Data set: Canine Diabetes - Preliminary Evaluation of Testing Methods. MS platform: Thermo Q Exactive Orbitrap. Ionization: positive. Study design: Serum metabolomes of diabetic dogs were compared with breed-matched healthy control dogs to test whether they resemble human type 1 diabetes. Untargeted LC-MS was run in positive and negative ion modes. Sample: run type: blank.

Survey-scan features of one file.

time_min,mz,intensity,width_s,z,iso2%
10.98,94.045,1.8e6,329,-,-
10.98,104.030,1.6e6,320,-,-
10.98,89.507,1.1e6,6,-,-
10.99,81.520,8.6e6,58,-,-
10.99,90.507,8.5e5,7,-,-
11.02,89.507,1.1e6,1,-,-
11.04,261.109,1.1e6,3,1,-
11.05,89.507,1.0e6,3,-,-
11.06,427.266,1.5e6,4,1,4
11.06,405.284,6.4e5,4,-,-
11.07,331.247,6.6e6,2,1,3
11.07,353.229,1.8e6,2,1,3
11.07,205.614,9.9e5,2,2,-
11.07,313.236,9.3e5,2,1,-
11.07,192.138,8.1e5,2,1,-
11.07,226.127,1.7e6,2,2,-
11.07,90.507,8.6e5,2,-,-
11.09,89.507,9.5e5,1,-,-
11.13,89.507,1.1e6,2,-,-
11.14,90.507,9.5e5,4,-,-
11.14,102.532,7.5e5,330,-,-
11.24,89.507,1.1e6,6,-,-
11.24,123.049,1.4e6,249,-,-
11.24,90.507,1.1e6,8,-,-
11.26,89.507,1.1e6,1,-,-
11.27,89.507,1.0e6,1,-,-
11.29,89.507,1.1e6,2,-,-
11.31,250.177,8.7e6,16,-,-
11.32,122.547,1.4e7,263,-,-
11.33,158.154,1.3e6,2,1,-
11.33,228.195,1.1e7,14,1,1
11.33,251.180,1.2e6,16,-,-
11.36,89.507,1.1e6,2,-,-
11.42,89.507,1.2e6,4,-,-
11.44,279.093,2.2e6,2,1,2
11.44,89.507,1.1e6,1,-,-
11.44,301.074,6.1e5,2,1,-
11.47,89.507,1.2e6,1,-,-
11.51,89.507,1.2e6,3,-,-
11.51,90.507,1.4e6,15,-,-
11.53,89.507,1.1e6,1,-,-
11.58,89.507,1.3e6,1,-,-
11.60,89.507,1.2e6,2,-,-
11.62,89.507,1.2e6,1,-,-
11.63,295.226,1.0e6,3,1,-
11.66,331.247,5.1e6,4,1,3
11.66,205.614,1.6e6,4,2,-
11.66,353.229,1.6e6,4,1,-
11.66,313.236,8.7e5,4,1,-
11.68,89.507,1.2e6,3,-,-
11.69,89.507,1.3e6,2,-,-
11.71,91.504,6.6e5,12,-,-
11.72,89.507,1.4e6,5,-,-
11.73,91.504,6.4e5,2,-,-
11.74,81.520,7.4e6,69,-,-
11.77,91.504,6.6e5,1,-,-
11.81,90.507,1.7e6,20,-,-
11.84,89.507,1.4e6,3,-,-
11.89,89.507,1.6e6,4,-,-
11.94,91.504,7.7e5,11,-,-
11.95,89.507,1.5e6,4,-,-
11.97,91.504,7.5e5,2,-,-
12.00,91.504,7.3e5,2,-,-
12.04,274.273,7.7e6,2,1,2
12.06,89.507,1.5e6,5,-,-
12.07,89.507,1.5e6,2,-,-
12.09,230.247,7.8e5,3,1,-
12.10,91.504,8.6e5,5,-,-
12.11,277.179,1.3e6,2,1,-
12.13,89.507,1.6e6,2,-,-
12.17,311.184,2.2e6,2,1,3
12.18,171.137,7.8e5,3,1,-
12.19,89.507,1.6e6,4,-,-
12.22,89.507,1.6e6,3,-,-
12.25,89.507,1.7e6,3,-,-
12.35,129.127,8.2e5,2,1,-
12.40,177.054,8.8e5,3,1,-
12.40,223.096,8.6e5,2,1,-
12.41,354.284,1.5e6,2,1,3
12.43,89.507,1.7e6,4,-,-
12.47,89.507,2.0e6,4,-,-
12.54,89.507,1.8e6,2,-,-
12.57,199.169,1.0e6,3,1,-
12.57,209.153,8.9e5,2,1,-
12.57,89.507,2.0e6,2,-,-
12.60,179.106,1.3e6,3,1,-
12.64,89.507,1.9e6,5,-,-
12.69,89.507,1.9e6,2,-,-
12.74,89.507,2.0e6,3,-,-
12.76,295.190,7.8e6,2,1,2
12.76,208.098,1.7e6,2,2,-
12.80,89.507,2.0e6,3,-,-
12.81,89.507,2.0e6,1,-,-
12.84,89.507,2.0e6,3,-,-
12.92,89.507,2.1e6,6,-,-
12.95,299.257,2.4e6,2,1,3
12.95,219.137,1.1e6,2,2,-
12.95,281.247,9.3e5,2,1,-
12.95,228.124,7.8e5,2,2,-
12.95,317.268,7.3e5,2,1,-
12.95,255.192,5.9e5,2,1,-
12.98,89.008,6.0e5,1,-,-
12.98,110.522,1.6e6,182,-,-
13.01,89.008,5.9e5,4,-,-
13.01,250.118,6.3e5,2,1,-
13.07,89.507,2.2e6,1,-,-
13.07,110.020,1.9e7,197,-,-
13.07,81.520,4.1e6,23,-,-
13.07,98.512,3.7e6,519,-,-
13.07,109.023,1.3e6,179,-,-
13.08,209.153,1.0e6,2,1,-
13.13,239.127,1.1e6,2,1,-
13.14,89.008,6.3e5,2,-,-
13.15,228.268,7.0e5,6,1,-
13.15,313.234,6.0e5,6,1,-
13.17,89.008,6.2e5,2,-,-
13.18,89.507,2.1e6,6,-,-
13.19,183.080,3.2e6,3,1,-
13.21,89.008,6.1e5,3,-,-
13.21,199.169,6.3e5,4,1,-
13.22,89.507,2.2e6,1,-,-
13.25,89.008,6.1e5,2,-,-
13.27,89.008,5.9e5,1,-,-
13.28,89.507,2.1e6,4,-,-
13.29,302.304,9.1e5,3,1,-
13.31,89.008,6.4e5,2,-,-
13.33,89.507,2.2e6,1,-,-
13.35,89.008,6.7e5,2,-,-
13.36,89.507,2.0e6,2,-,-
13.38,89.008,6.5e5,2,-,-
13.39,195.101,1.2e7,3,1,1
13.39,167.070,8.7e5,3,1,-
13.40,81.520,3.0e6,13,-,-
13.47,214.252,1.1e6,3,-,-
13.48,89.507,1.9e6,2,-,-
13.49,89.008,7.1e5,5,-,-
13.50,357.260,7.4e5,2,1,-
13.50,352.305,1.2e6,2,1,4
13.53,279.158,8.5e5,2,1,-
13.55,313.234,1.5e6,2,1,-
13.55,308.279,1.2e6,2,1,2
13.55,291.252,8.2e5,2,1,-
13.55,89.008,7.0e5,3,-,-
13.56,89.507,1.9e6,3,-,-
13.56,130.522,1.0e6,140,-,-
13.57,89.507,2.0e6,2,-,-
13.59,399.250,7.4e6,2,1,3
13.59,421.231,2.5e6,2,1,3
13.59,199.169,8.7e5,3,-,-
13.60,81.520,2.5e6,2,-,-
13.60,89.507,2.0e6,1,-,-
13.60,89.008,6.7e5,2,-,-
13.63,89.507,2.0e6,1,-,-
13.63,269.208,6.8e5,2,1,-
13.64,195.993,7.6e5,140,-,-
13.64,81.520,2.3e6,1,-,-
13.66,81.520,2.5e6,5,-,-
13.66,89.507,2.1e6,2,-,-
13.66,98.014,1.3e6,200,-,-
13.66,89.008,6.7e5,3,-,-
13.67,111.522,4.9e6,76,-,-
13.68,89.507,1.9e6,2,-,-
13.68,111.522,4.7e6,2,-,-
13.68,89.008,6.5e5,1,-,-
13.73,89.507,1.9e6,2,-,-
13.74,81.520,2.2e6,6,-,-
13.74,89.008,6.5e5,2,-,-
13.76,111.522,4.7e6,4,-,-
13.76,89.008,6.7e5,1,-,-
13.80,89.008,7.0e5,2,-,-
13.80,111.522,5.0e6,4,-,-
13.80,89.507,2.0e6,5,-,-
13.83,204.138,7.0e5,2,1,-
13.86,81.520,2.0e6,2,-,-
13.87,89.507,1.9e6,1,-,-
13.87,89.008,7.3e5,1,-,-
13.89,411.093,1.5e6,2,1,22
13.89,389.111,6.5e5,2,1,22
13.90,89.507,1.8e6,1,-,-
13.90,209.153,7.0e5,2,1,-
13.92,111.522,5.0e6,6,-,-
13.92,81.520,1.9e6,1,-,-
13.92,89.507,1.9e6,2,-,-
13.93,109.522,6.0e6,247,-,-
13.94,89.008,6.9e5,5,-,-
13.95,89.507,1.9e6,3,-,-
13.95,81.520,1.8e6,2,-,-
13.98,111.522,4.9e6,1,-,-
14.00,89.008,7.3e5,2,-,-
14.00,111.522,4.9e6,2,-,-
14.01,89.507,1.7e6,1,-,-
14.02,89.507,1.7e6,1,-,-
14.02,89.008,6.4e5,1,-,-
14.03,89.507,1.7e6,2,-,-
14.03,111.522,4.7e6,2,-,-
14.04,89.008,6.7e5,2,-,-
14.05,81.520,1.5e6,3,-,-
14.06,111.522,5.1e6,1,-,-
14.09,89.507,1.7e6,3,-,-
14.09,89.008,6.5e5,2,-,-
14.10,89.008,6.4e5,1,-,-
14.11,111.522,5.1e6,4,-,-
14.12,89.008,7.2e5,2,-,-
14.15,111.522,4.9e6,1,-,-
14.15,89.507,1.7e6,1,-,-
14.16,89.008,6.8e5,3,-,-
14.17,111.522,5.0e6,1,-,-
14.17,81.520,1.4e6,4,-,-
14.17,89.507,1.6e6,1,-,-
14.18,221.117,3.6e6,2,1,1
14.18,294.206,3.0e6,2,1,2
14.18,322.294,5.8e5,2,1,-
14.19,111.522,4.7e6,1,-,-
14.19,277.179,1.6e6,2,1,-
14.20,111.522,5.2e6,2,-,-
14.20,235.169,3.2e6,2,1,-
14.20,89.008,6.6e5,3,-,-
14.21,89.507,1.5e6,1,-,-
14.24,81.520,1.3e6,2,-,-
14.25,89.507,1.5e6,1,-,-
14.27,89.507,1.6e6,1,-,-
14.27,81.520,1.2e6,2,-,-
14.28,111.522,5.4e6,7,-,-
14.28,218.153,1.2e6,2,1,-
14.28,111.038,6.2e5,2,-,-
14.29,233.189,1.2e6,2,1,-
14.29,89.507,1.5e6,1,-,-
14.29,89.008,6.4e5,2,-,-
14.29,219.174,7.3e5,2,1,-
14.30,81.520,1.2e6,7,-,-
14.31,89.507,1.5e6,1,-,-
14.31,89.008,6.7e5,2,-,-
14.34,111.038,6.8e5,2,-,-
14.35,111.522,5.3e6,1,-,-
14.35,89.507,1.5e6,3,-,-
14.35,89.008,6.4e5,2,-,-
14.37,111.522,5.0e6,3,-,-
14.37,89.008,6.4e5,2,-,-
14.39,89.507,1.4e6,2,-,-
14.41,89.008,6.4e5,1,-,-
14.43,89.507,1.4e6,2,-,-
14.43,89.008,6.9e5,1,-,-
14.43,111.522,5.4e6,6,-,-
14.44,283.262,6.2e5,2,-,-
14.46,89.507,1.5e6,1,-,-
14.47,99.512,2.6e6,272,-,-
14.47,100.510,1.0e6,252,-,-
14.48,89.008,5.8e5,1,-,-
14.48,89.507,1.4e6,2,-,-
14.50,81.520,9.2e5,5,-,-
14.50,89.008,5.8e5,1,-,-
14.52,89.507,1.4e6,2,-,-
14.52,277.179,1.0e6,2,1,-
14.53,111.522,5.1e6,5,-,-
14.53,89.008,5.9e5,2,-,-
14.56,89.507,1.4e6,2,-,-
14.57,89.507,1.4e6,2,-,-
14.59,111.522,4.9e6,5,-,-
14.59,365.135,9.0e5,7,1,-
14.59,163.075,7.6e5,7,-,-
14.60,89.507,1.2e6,1,-,-
14.60,89.008,6.0e5,4,-,-
14.61,81.520,7.2e5,3,-,-
14.66,111.522,5.1e6,1,-,-
14.66,81.520,6.5e5,4,-,-
14.68,111.522,5.0e6,1,-,-
14.68,89.507,1.3e6,1,-,-
14.70,89.507,1.1e6,1,-,-
14.71,313.142,5.8e5,2,1,-
14.71,89.507,1.1e6,2,-,-
14.71,229.582,6.6e5,2,2,-
14.71,90.526,6.3e5,1,-,-
14.72,279.158,5.6e6,3,1,2
14.72,149.023,1.9e6,3,-,-
14.72,205.085,1.4e6,2,-,-
14.72,330.336,3.0e6,4,1,3
14.74,81.520,6.3e5,4,-,-
14.75,90.526,6.5e5,3,-,-
14.75,111.522,5.0e6,4,-,-
14.75,89.507,1.1e6,2,-,-
14.77,438.378,8.3e5,5,1,5
14.79,111.522,5.0e6,3,-,-
14.80,81.520,5.8e5,2,-,-
14.81,485.112,1.5e6,2,1,28
14.81,463.130,1.4e6,2,1,29
14.82,480.156,1.4e6,2,1,25
14.82,445.119,1.3e6,2,1,26
14.82,336.310,6.1e5,2,-,-
14.83,111.522,5.1e6,2,-,-
14.83,89.507,1.0e6,2,-,-
14.85,394.352,1.1e6,7,1,4
14.86,111.522,5.0e6,2,-,-
14.89,89.507,1.1e6,1,-,-
14.91,84.064,1.6e6,10,-,-
14.92,242.284,2.8e8,5,1,1
14.92,120.025,9.1e5,7,-,-
14.92,83.060,2.9e7,9,-,-
14.92,89.507,1.1e6,2,-,-
14.93,111.038,9.8e5,8,-,-
14.94,350.326,9.0e5,8,1,-
14.97,111.522,5.1e6,13,-,-
15.01,89.507,1.1e6,1,-,-
15.03,199.169,6.0e5,3,1,-
15.04,89.507,1.1e6,2,-,-
15.06,89.507,1.0e6,1,-,-
15.08,89.507,1.0e6,1,-,-
15.10,89.507,1.0e6,2,-,-
15.10,111.522,4.9e6,2,-,-
15.12,89.507,9.8e5,2,-,-
15.16,111.522,5.0e6,3,-,-
15.19,111.522,4.9e6,1,-,-
15.19,89.507,9.5e5,1,-,-
15.21,111.522,4.6e6,1,-,-
15.23,111.522,5.2e6,4,-,-
15.23,89.507,1.1e6,4,-,-
15.24,407.278,6.4e5,2,1,3
15.29,111.522,4.8e6,1,-,-
15.30,89.507,9.7e5,3,-,-
15.31,111.522,4.7e6,1,-,-
15.33,111.522,5.0e6,2,-,-
15.37,111.522,4.7e6,1,-,-
15.37,89.507,9.2e5,2,-,-
15.37,85.076,6.6e5,1,-,-
15.40,111.522,4.9e6,2,-,-
15.41,111.522,5.0e6,1,-,-
15.41,89.507,9.7e5,1,-,-
15.44,85.076,6.0e5,1,-,-
15.44,111.522,5.0e6,3,-,-
15.44,89.507,9.1e5,2,-,-
15.49,111.522,5.0e6,2,-,-
15.49,89.507,9.6e5,2,-,-
15.51,111.522,5.1e6,2,-,-
15.65,111.522,5.4e6,8,-,-
15.66,554.175,2.8e6,3,1,35
15.66,89.507,9.2e5,3,-,-
15.66,371.100,8.4e5,2,1,21
15.67,559.130,9.5e5,2,1,35
15.70,89.507,8.8e5,3,-,-
15.71,85.076,1.1e6,1,-,-
15.74,85.076,6.9e5,1,-,-
15.75,111.522,5.2e6,8,-,-
15.76,114.016,1.1e6,252,-,-
15.79,89.507,8.8e5,3,-,-
15.82,111.522,5.3e6,2,-,-
15.84,89.507,9.2e5,3,-,-
15.84,111.522,5.2e6,1,-,-
15.87,89.507,9.0e5,4,-,-
15.88,85.076,6.0e5,1,-,-
15.91,85.076,8.9e5,1,-,-
15.92,434.229,6.6e6,96,-,-
15.93,85.076,6.7e5,1,-,-
15.95,85.076,1.1e6,1,-,-
15.97,89.507,9.1e5,3,-,-
15.99,89.507,9.1e5,2,-,-
16.00,256.263,1.1e6,3,1,-
16.00,85.076,9.5e5,1,-,-
16.03,315.252,7.2e5,4,-,-
16.04,89.507,8.6e5,3,-,-
16.06,91.504,2.4e6,249,-,-
16.06,85.076,1.0e6,1,-,-
16.06,89.507,8.7e5,1,-,-
16.09,435.232,1.9e6,96,-,-
16.09,85.076,1.4e6,1,-,-
16.18,85.076,8.9e5,1,-,-
16.19,89.507,8.7e5,9,-,-
16.21,383.330,1.8e6,95,-,-
16.21,85.076,9.4e5,1,-,-
16.25,113.016,4.1e6,258,-,-
16.25,89.507,9.3e5,3,-,-
16.28,85.076,1.1e6,1,1,-
16.30,89.507,8.9e5,2,-,-
16.31,112.018,2.8e7,265,-,-
16.32,85.076,1.2e6,1,-,-
16.33,111.522,5.6e6,35,-,-
16.37,85.076,1.5e6,1,1,-
16.40,89.507,9.2e5,6,-,-
16.40,85.076,9.0e5,1,-,-
16.43,89.507,8.4e5,2,-,-
16.45,89.507,7.8e5,1,-,-
16.47,85.076,1.7e6,1,-,-
16.54,89.507,8.9e5,3,-,-
16.56,90.507,6.1e6,249,-,-
16.56,369.351,1.6e6,121,1,-
16.57,89.507,9.6e5,1,-,-
16.59,89.507,9.1e5,2,-,-
16.60,111.522,5.8e6,11,-,-
16.60,112.519,2.6e6,253,-,-
16.61,391.283,1.8e6,6,1,5
16.61,111.020,7.2e7,265,-,-
16.62,111.522,5.6e6,2,-,-
16.62,89.507,1.0e6,4,-,-
16.68,111.522,5.5e6,3,-,-
16.69,628.193,2.8e6,3,1,41
16.69,633.148,8.5e5,3,1,42
16.71,111.522,5.5e6,1,-,-
16.74,89.507,9.7e5,3,-,-
16.76,89.507,1.0e6,1,-,-
16.83,338.341,3.7e6,5,1,3
16.83,139.988,7.6e5,241,-,-
16.83,89.507,9.5e5,4,-,-
